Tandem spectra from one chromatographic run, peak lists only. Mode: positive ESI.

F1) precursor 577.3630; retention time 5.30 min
strong (>30%): 577.3632 505.3411
medium (5-30%): 506.3442 289.1942
weak (<5%): 507.3481 165.0209 176.1083 142.9405 450.1609 286.0792 455.3159 317.1897 263.1404 575.2682 330.1039 451.1618 447.2962 188.1440

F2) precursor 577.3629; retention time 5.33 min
strong (>30%): 577.3628 505.3409
medium (5-30%): 506.3437
weak (<5%): 507.3449 289.1952 142.9397 165.0197

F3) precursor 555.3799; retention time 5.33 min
strong (>30%): 455.3180 131.0717 165.0187 456.3197 285.0783 277.0915
medium (5-30%): 103.0767 166.0881 457.3220 473.3221 286.0802 287.0909 183.0286 213.1641 357.2803 553.3317 553.2536 166.0225

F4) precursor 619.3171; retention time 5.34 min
strong (>30%): 619.3169 540.0106 549.3680
medium (5-30%): 393.9736 477.9960 230.0458 522.2675 550.3672 523.2658 287.0936 617.3741 601.3043 413.9812 455.9974 558.0214 409.1814 601.3740 307.0809

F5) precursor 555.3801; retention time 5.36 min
strong (>30%): 131.0712 165.0199 455.3205 285.0768
medium (5-30%): 120.0824 277.0918 456.3191 286.0818 103.0781 147.1174 183.0319 166.0865 132.0752 213.1540 165.0951 166.0234 536.3817 147.0452

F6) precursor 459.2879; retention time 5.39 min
strong (>30%): 459.2871
medium (5-30%): 145.1015
weak (<5%): 251.1017 169.0969 165.0579 400.2466 175.1157 442.3009 353.2003 133.1026 167.0340 149.0969 157.1009 85.0663 147.1175 441.2702 335.1888 350.3201

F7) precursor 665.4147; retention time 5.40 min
strong (>30%): 665.4153
medium (5-30%): 593.3942 471.2829
weak (<5%): 277.2160 569.2570 594.3950 351.1887 105.0724 663.2257 157.1047 663.3503 607.4084 239.9066 325.1617 489.2930 429.2662 570.2619 152.0858

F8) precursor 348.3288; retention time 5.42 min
strong (>30%): 348.3279 256.2667 91.0554
medium (5-30%): 255.1427 109.1039 153.0246 107.0898 257.2630 179.0887 137.1398 261.1846 106.0677 167.0348 171.1068 195.0676 256.2356 131.0535 202.0611

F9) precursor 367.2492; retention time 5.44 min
strong (>30%): 367.2481
medium (5-30%): 365.2314 365.2732 165.0182 188.1214 191.0420 243.0854 275.0585 137.0606 105.0756 119.0935 209.1214 259.0186 185.1313 213.1568 155.0829 184.1211 278.2528

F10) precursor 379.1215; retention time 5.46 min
strong (>30%): 165.0203
medium (5-30%): 273.0777 285.0777 153.0199 183.0303 166.0228 107.0504
weak (<5%): 147.0450 274.0795 191.0353

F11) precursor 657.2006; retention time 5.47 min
strong (>30%): 657.2011 289.0710 551.1584 395.1121 339.2513 179.0325 107.0501
medium (5-30%): 552.1611 507.1666 241.0852 508.1651 340.2546 105.0345 275.0910 501.1523 396.1127 339.2173 290.0714

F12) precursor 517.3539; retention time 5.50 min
strong (>30%): 517.3530 515.3376
medium (5-30%): 465.2530 449.2619 501.3590 466.2587 467.2698 289.0672 166.0859 447.2420 431.2495 413.2377 392.1174 432.2523 450.2594
weak (<5%): 499.3388 165.0910 514.3181

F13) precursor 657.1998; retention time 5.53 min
strong (>30%): 657.1996 393.0977 181.0476 105.0340
medium (5-30%): 395.1114 289.0728 107.0503 465.2546 413.2661 396.1194 187.0327 517.1503 271.0651 389.2649 551.1602 263.2032 263.1609 290.0748

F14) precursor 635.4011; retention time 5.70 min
strong (>30%): 635.4011
medium (5-30%): 563.3786 564.3808
weak (<5%): 633.3092 565.3854 355.2656 413.2661 373.2696 465.2573 309.2570 337.2450 633.3738 505.3376 410.2485 395.2974 371.2446 447.2408 632.3084

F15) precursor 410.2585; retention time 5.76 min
strong (>30%): 355.2637 119.0863 131.0820 353.1987 159.1174 199.1472 213.1631 194.0512 337.2496 215.1821 400.2456 147.1163 107.0498 325.2478 149.1305 309.2584 302.2239 391.3803

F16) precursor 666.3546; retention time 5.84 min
strong (>30%): 306.1095 313.1500 157.0955 341.1469 155.0806 185.0920 224.1050 254.1137 444.1523 242.1123 363.1336
medium (5-30%): 371.2123 323.1340 288.0999 209.0609 345.1250 353.2032 127.0859

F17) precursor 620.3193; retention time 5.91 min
strong (>30%): 230.0419 620.3181
medium (5-30%): 413.2658 540.0035 414.2678 231.0444
weak (<5%): 431.2711 413.9744 162.0524 356.2629 477.9893 232.0481 558.0143 355.2642 146.0602 151.0730 331.9520 414.9732

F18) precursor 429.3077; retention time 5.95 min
strong (>30%): 429.3073
medium (5-30%): 161.1326 355.2561 105.0692 159.1129 157.1032 121.0995 135.1172 171.1180 427.2883 133.1045 149.0949 270.1912 411.2215 201.1569 265.1511 145.0972 197.1312

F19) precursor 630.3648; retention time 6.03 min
strong (>30%): 374.2225 261.1378 227.1547 402.2135
medium (5-30%): 262.1409 375.2256 415.2805 169.0753 241.1903 358.2779 357.2806 130.0651 243.1503 235.1683 275.1977 116.0728 328.1989 416.2884

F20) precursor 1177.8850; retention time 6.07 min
strong (>30%): 357.2792
medium (5-30%): 358.2818 375.2891 785.5911 339.2677
weak (<5%): 786.5949 376.2923 359.2839 373.2737

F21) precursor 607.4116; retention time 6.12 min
strong (>30%): 357.2781 447.2405 429.2293 449.2566 358.2823
medium (5-30%): 410.2567 448.2473 465.2539 410.7579 467.2684 431.2471 466.2519 401.7525 411.2635 355.2646 411.7679 402.2601 430.2375

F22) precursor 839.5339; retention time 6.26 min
strong (>30%): 839.5358
weak (<5%): 286.0765 298.0790 413.2722 445.2826 837.4891 297.0774 285.0758 339.2516 353.2493 445.2074 767.5173 789.8852 411.2011 415.2806 768.5136 447.3061 429.2082

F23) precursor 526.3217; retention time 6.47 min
strong (>30%): 526.3197 490.3091 490.8135
medium (5-30%): 491.3096 369.1947 194.1020 132.0759 181.0796 385.1973 490.3766 237.1588 335.1270 393.3335 507.2596 485.2855 171.0996 399.9891 510.3315

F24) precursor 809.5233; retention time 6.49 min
strong (>30%): 809.5238
medium (5-30%): 737.4984
weak (<5%): 738.5082 351.2495 483.3062 213.0497 463.2622 335.2117 518.2595 739.5151 679.4527 445.1508 535.2888 684.5312 158.9636 201.1841 369.1967 127.0774

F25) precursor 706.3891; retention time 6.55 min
strong (>30%): 706.3885 427.2800 703.3856
medium (5-30%): 704.3899 563.5076 315.1313 356.2259 319.2241 85.0653 585.5303 336.1772 301.1663 429.2791 452.1783 240.1257 245.2977 354.1952 424.2496

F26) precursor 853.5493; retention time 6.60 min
strong (>30%): 853.5499
weak (<5%): 693.4224 795.5307 427.2884 205.1139 527.1954 415.7309 317.1815 147.0782 725.1927 227.1512 359.1700 552.3416 163.1514 319.2206 574.3043 637.0992 756.8706

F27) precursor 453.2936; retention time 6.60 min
strong (>30%): 453.2926 165.0920
medium (5-30%): 366.2576 135.1171 133.1014 161.1321 173.1352 123.0403 435.2817 436.2916 318.1904 149.1274 341.2252 185.1322 81.0938 149.0991 128.0367 399.9617

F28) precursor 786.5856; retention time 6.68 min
strong (>30%): 427.2809 382.2916 428.2848
medium (5-30%): 383.2939 383.2200
weak (<5%): 337.2091 429.2885 384.2982 425.2653 381.2624 355.2099 379.1643 468.3189

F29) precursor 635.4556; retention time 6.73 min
strong (>30%): 337.2043 355.2152
medium (5-30%): 356.2166 338.2067 339.1909 351.1841 341.2065 317.2046
weak (<5%): 343.2205 219.0454 318.2175 547.3541 633.4016 357.2238 335.1877 427.2815 635.4518 340.1919

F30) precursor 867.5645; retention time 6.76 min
strong (>30%): 867.5648
medium (5-30%): 465.2983
weak (<5%): 795.5434 425.2628 796.5449 467.3034 427.2791 461.2912 426.2630 469.1506 848.4103 466.2993 453.3836 803.4572 135.9767 369.7007 589.8528 337.2250

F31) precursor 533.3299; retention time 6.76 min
strong (>30%): 533.3293
medium (5-30%): 337.2007 498.3221 497.3169 497.8181 194.1159 230.1155 151.0757 479.2102 427.2849 297.1446 339.2301 391.3530 107.0741
weak (<5%): 516.2783 399.2540 223.0536 215.1472

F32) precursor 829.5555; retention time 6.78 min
strong (>30%): 425.2655 427.2800 426.2686
medium (5-30%): 428.2834
weak (<5%): 429.2904 443.2735

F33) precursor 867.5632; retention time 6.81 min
strong (>30%): 867.5639
weak (<5%): 795.5416 425.2650 465.2937 427.2770 865.4376 439.1682 466.2979 426.2694 469.3408 321.2409 783.2881 236.1924 355.2003 796.5468 574.2370 91.0545 849.6414

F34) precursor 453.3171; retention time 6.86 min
strong (>30%): 355.2130 337.2059 115.0352 317.1847 351.3651 329.9110 119.0852 317.2464 283.1140 128.0328 107.0578 252.1482 403.0131 154.0889 228.1057 294.0742 375.2490
medium (5-30%): 386.8361

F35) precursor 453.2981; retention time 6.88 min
strong (>30%): 453.2991
medium (5-30%): 337.2021 355.2164 205.1264 195.0657 317.2457 332.0082 337.2521 223.1456 209.1938 95.0852 306.9098 133.0990 230.1155 123.0468 228.0874 258.9645 293.1031

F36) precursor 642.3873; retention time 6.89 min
strong (>30%): 554.3675 554.8704
medium (5-30%): 555.3709 642.3858 343.2215 639.8833 349.2324 136.9194 131.0698 621.4153 640.3988
weak (<5%): 344.2242 554.4501 471.7635 353.2628 334.8905 107.0875 143.0937

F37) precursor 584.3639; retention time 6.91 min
strong (>30%): 584.3630 548.3520
medium (5-30%): 548.8521 549.3573 549.8616 540.3690 523.3564 522.3558
weak (<5%): 568.3584 131.0696 569.3552 186.1369 107.0885 541.3681 214.0435 566.3459 373.2795 313.2037

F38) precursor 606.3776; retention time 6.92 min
strong (>30%): 606.3750 570.3652
medium (5-30%): 570.8663 131.0682 571.3703
weak (<5%): 336.1306 339.2174 515.0324 335.1208 161.1312 288.1565 484.0800 174.0938 109.0954 534.3161 103.9297 121.0986 259.1949

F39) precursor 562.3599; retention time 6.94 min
strong (>30%): 562.3610 526.3477
medium (5-30%): 526.8481 527.3538 497.8145 131.0732
weak (<5%): 175.1465 429.2961 259.1420 527.1273 180.0956 177.0936 371.2686 501.4309 423.2626 97.0944 477.0895 559.3829

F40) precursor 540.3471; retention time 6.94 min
strong (>30%): 540.3476 504.3341
medium (5-30%): 152.0724 504.8337 505.3334 131.0734 120.0455 301.1443 524.3490 93.0599 429.3102
weak (<5%): 511.8524 503.6860 506.3282 318.1514 231.0857 382.2036 230.1218

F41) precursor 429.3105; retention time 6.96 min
strong (>30%): 429.3105
weak (<5%): 427.2946 149.1016 390.7872 135.1238 161.1355 257.2351 85.0331 109.1058 147.1197 133.1055 396.2452 275.1541 415.2615 395.3395 271.2035 159.1237 427.3722

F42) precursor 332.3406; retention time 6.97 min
strong (>30%): 240.2743 332.3394 91.0571
medium (5-30%): 241.2815 92.0605 135.1222 252.2713 274.9057 240.0714 215.1043 129.0294 187.1496 257.1108 311.6707 287.1728 131.0879 223.0932 282.3253

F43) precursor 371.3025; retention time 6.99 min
strong (>30%): 371.3010 161.1349 121.1043 135.1200 107.0882 133.1034 215.1830 119.0873 187.1499 109.1036 147.1200 95.0885 201.1672 159.1205 105.0720 175.1513 149.1357 173.1353

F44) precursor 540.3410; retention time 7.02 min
strong (>30%): 540.3412
medium (5-30%): 301.1435 152.0715 511.8328 504.3284 511.3333
weak (<5%): 524.3447 153.0783 361.1826 535.3093 433.2581 504.8275 261.1079 264.2094 302.1425 497.3657 175.1301 169.1021

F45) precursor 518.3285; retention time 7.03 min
strong (>30%): 518.3288
medium (5-30%): 482.8217 251.0347
weak (<5%): 230.1146 489.8264 194.9966 429.2305 302.1490 109.1006 482.3141 353.2005 99.0800 516.3300 516.8071 491.3184 488.3670 108.0937 158.9698

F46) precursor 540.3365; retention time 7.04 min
strong (>30%): 540.3374
medium (5-30%): 301.1378 152.0690 120.0439 511.3328 361.1808 93.0604
weak (<5%): 504.8235 511.8356 133.1028 504.3237 198.9799 303.1353 429.2322 153.0769 149.0667 428.2184 537.3511

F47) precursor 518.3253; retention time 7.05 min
strong (>30%): 518.3220
medium (5-30%): 353.1974
weak (<5%): 301.1330 375.1898 433.2361 425.2557 317.1660 482.3060 215.1181 447.2468 335.1901 489.3134 458.2861 83.0496 165.0256 161.1440 124.0080 263.0757

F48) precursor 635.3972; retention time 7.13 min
strong (>30%): 635.3974 599.3864 599.8877
medium (5-30%): 600.3827 131.0707 600.8876 633.4022
weak (<5%): 335.1209 577.3506 123.0512 103.0773 495.2977 600.0503 447.2865 533.5169 102.9874 399.3534 486.4448

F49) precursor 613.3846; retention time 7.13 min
strong (>30%): 613.3828 577.3710
medium (5-30%): 577.8781 578.3813 131.0704 337.1025
weak (<5%): 223.1266 327.1830 369.2652 151.0782 313.1932 497.3571 577.9447 340.1205 368.1887 335.8773 578.8789 579.3810

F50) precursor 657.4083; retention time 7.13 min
strong (>30%): 657.4091 621.3965
medium (5-30%): 621.9001 622.4017 623.4075 185.0996 131.0694 175.1313 654.4127 622.9017 639.3873 655.4222 329.1168
weak (<5%): 359.1886 596.0056 117.0921 490.2580 193.1201

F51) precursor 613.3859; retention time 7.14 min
strong (>30%): 613.3842 577.3746
medium (5-30%): 577.8737 578.3798 131.0691 578.8833 335.1203 579.3842
weak (<5%): 331.2254 117.0897 288.1571 297.2430 548.8502 249.1896 539.7898 103.0804 397.8575 369.2770

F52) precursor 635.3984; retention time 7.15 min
strong (>30%): 635.3973 599.3872
medium (5-30%): 131.0683 599.8923 600.3918 588.3670
weak (<5%): 606.3858 321.2113 570.3528 616.3555 415.8446 571.3784 279.1327 315.9931 301.1440 377.2194 357.2327 271.2118

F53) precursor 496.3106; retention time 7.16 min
strong (>30%): 496.3094 339.2198 357.2281
medium (5-30%): 321.2073 175.1436 467.2997 155.0124 289.2161 97.1221 340.2212 477.3141 209.0819 117.0682 229.0104 331.2141 268.8695 329.2469 330.2144

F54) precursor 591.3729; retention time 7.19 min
strong (>30%): 591.3723 555.3567
medium (5-30%): 555.8597
weak (<5%): 323.2519 346.2694 562.8784 291.2232 357.2374 147.0856 121.0179 194.0995 267.1300 554.2732 252.1009 301.0597 269.2062 574.3809 250.1068

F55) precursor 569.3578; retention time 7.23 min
strong (>30%): 569.3574
medium (5-30%): 540.3524
weak (<5%): 361.1850 533.8445 339.2168 533.3447 301.1413 285.0760 303.1377 534.3488 201.0962 540.8542 147.1142 337.1826 369.3833 567.0206 514.3147 163.1029

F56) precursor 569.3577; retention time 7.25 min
strong (>30%): 569.3575
weak (<5%): 540.3552 361.1812 533.3428 540.8541 477.2676 175.1322 535.2990 165.0216 81.0705 291.2263 541.3592 546.3536 429.2760 420.2237 270.3141 466.5548 55.9188

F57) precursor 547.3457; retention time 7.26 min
strong (>30%): 547.3440
medium (5-30%): 518.3447
weak (<5%): 511.3397 317.1525 301.1420 518.8453 357.1869 375.1922 233.1714 359.8858 346.2639 433.2367 545.3404 511.8332 103.0427 404.1588 187.0873 90.9786

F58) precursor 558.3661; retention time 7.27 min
strong (>30%): 419.2234 555.8234 361.1825 103.0399 175.1092 389.2514 477.2742 555.3348 331.2082 535.3017 165.0150 420.2324 137.1104 247.0880 244.9676 499.6872 289.1686 497.3569

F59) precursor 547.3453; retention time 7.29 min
strong (>30%): 547.3448
weak (<5%): 518.3445 317.1555 433.2328 491.2837 321.2348 375.2003 501.3239 184.0247 518.8505 87.0458 107.0837 331.1792 157.1264 343.2135 375.0945 171.1204 357.1857

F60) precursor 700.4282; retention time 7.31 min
strong (>30%): 612.4117 612.9115 613.4164
medium (5-30%): 700.4238 613.9183 131.0695 371.2300 697.4233 697.9138
weak (<5%): 487.3086 281.1786 696.9648 215.1500 554.4219 612.5034 614.9116 434.8295 536.4180

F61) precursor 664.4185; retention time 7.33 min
strong (>30%): 664.4169 628.4077 628.9106
medium (5-30%): 629.4096 131.0701 629.9189
weak (<5%): 117.0905 283.1554 357.2362 199.1445 482.3753 167.1056 115.0754 323.1176 559.3403 453.0193 583.1556 661.4543

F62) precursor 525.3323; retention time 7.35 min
strong (>30%): 525.3303
medium (5-30%): 496.3232 482.3677 496.8361 389.2180 477.2847 291.9095 99.0791 251.0850 481.3640 483.3727 136.1250 262.2313 471.3058 371.7176 494.2007 217.0846 117.0575

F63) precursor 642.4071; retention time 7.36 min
strong (>30%): 642.4067 606.3933 606.8977
medium (5-30%): 346.2693 343.2242 607.3944 607.9028 606.5325 322.2444 344.2180 181.0754 315.2334 321.2370 375.2484 279.2286 339.2177 329.2176
weak (<5%): 613.8989

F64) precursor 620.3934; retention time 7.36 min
strong (>30%): 321.2378 620.3912 584.3788
medium (5-30%): 584.8816 322.2413 297.2374 540.0084 455.9779 477.9873 558.0170 131.0726 298.2413 415.9643 331.9560 585.8887 393.9705
weak (<5%): 346.2710 218.1023

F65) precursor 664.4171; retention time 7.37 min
strong (>30%): 664.4173
medium (5-30%): 628.9092 628.4088 343.2213 629.4069 337.2046 635.9084 355.2129 629.9095 175.1317 661.8820 357.2319 301.1410 365.1957 376.2581 385.2263 318.1804 373.2291

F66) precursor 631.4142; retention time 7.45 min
strong (>30%): 449.2335 117.1091 628.8773 99.0793 131.0704 629.4030 147.0735 391.1918 346.2688 629.4284 579.3417 628.3762 333.1462 396.8629 565.3257 549.3464 115.0786 490.8002

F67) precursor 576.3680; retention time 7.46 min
strong (>30%): 576.3653
medium (5-30%): 301.1403 547.3640
weak (<5%): 541.3627 540.3481 87.0441 540.8666 190.1208 103.0412 117.0891 107.0496 297.2346 493.2740 370.1792 433.2336 423.1874 547.8596 215.1737

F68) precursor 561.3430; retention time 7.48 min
strong (>30%): 561.3409 525.3313
medium (5-30%): 525.8331 526.8254 525.4014 103.0443 532.3409 371.2415 433.2382 447.2466 157.1267 349.9803 223.1252 496.3271 348.1530 549.3204 255.1523 322.2672

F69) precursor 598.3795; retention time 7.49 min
strong (>30%): 598.3804
medium (5-30%): 569.3751
weak (<5%): 569.8766 361.1825 205.1096 535.3005 321.2375 115.0750 108.0846 419.2260 536.3767 537.3710 582.3743 595.4493 157.1229 303.1446 233.1705 362.2093

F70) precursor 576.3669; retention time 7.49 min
strong (>30%): 576.3655
medium (5-30%): 547.3657 540.3616
weak (<5%): 117.0921 547.8687 317.1596 375.1943 451.1519 175.1489 165.0117 491.3168 87.0460 516.3471 125.0641 311.2615 324.3810 112.1186 108.0868

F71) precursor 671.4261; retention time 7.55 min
strong (>30%): 671.4250
medium (5-30%): 635.9175 635.4122 636.4244 175.1295 385.2146 189.1105 279.2296 135.1192 131.0685 636.9207 669.4166 219.1870 668.4103 176.1366 200.1502 103.0378 490.2139

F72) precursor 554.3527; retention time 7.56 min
strong (>30%): 554.3533
medium (5-30%): 525.8558 117.0927 551.3467 551.6591 525.3452 331.1759 328.0932 87.0473
weak (<5%): 144.0907 157.1414 533.3882 162.9405 271.3227 301.2248 331.2082 508.2827 517.8469

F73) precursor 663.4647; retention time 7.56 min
strong (>30%): 663.4633
medium (5-30%): 660.4173 119.0856 355.2363 89.0586 327.1793 87.0477 628.4076 410.2725 233.1684 99.0811 150.0293 451.1471 635.3937 117.0509 143.0818 196.0317 418.1986

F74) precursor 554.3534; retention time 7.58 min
strong (>30%): 554.3494
medium (5-30%): 525.3455 301.1439
weak (<5%): 331.1722 518.3366 447.2861 525.8531 447.2512 217.1992 526.8463 389.2168 380.7264 494.3090 340.8763 232.1255 204.1043 510.4861 192.1450

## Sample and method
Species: Mus musculus
Mass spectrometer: maXis
Treatment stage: Treatment
Time: day of treatment: d2
Treatment: GOS in drinking water
Material: feces
Method: C18 reverse phase, positive ESI LC-MS/MS
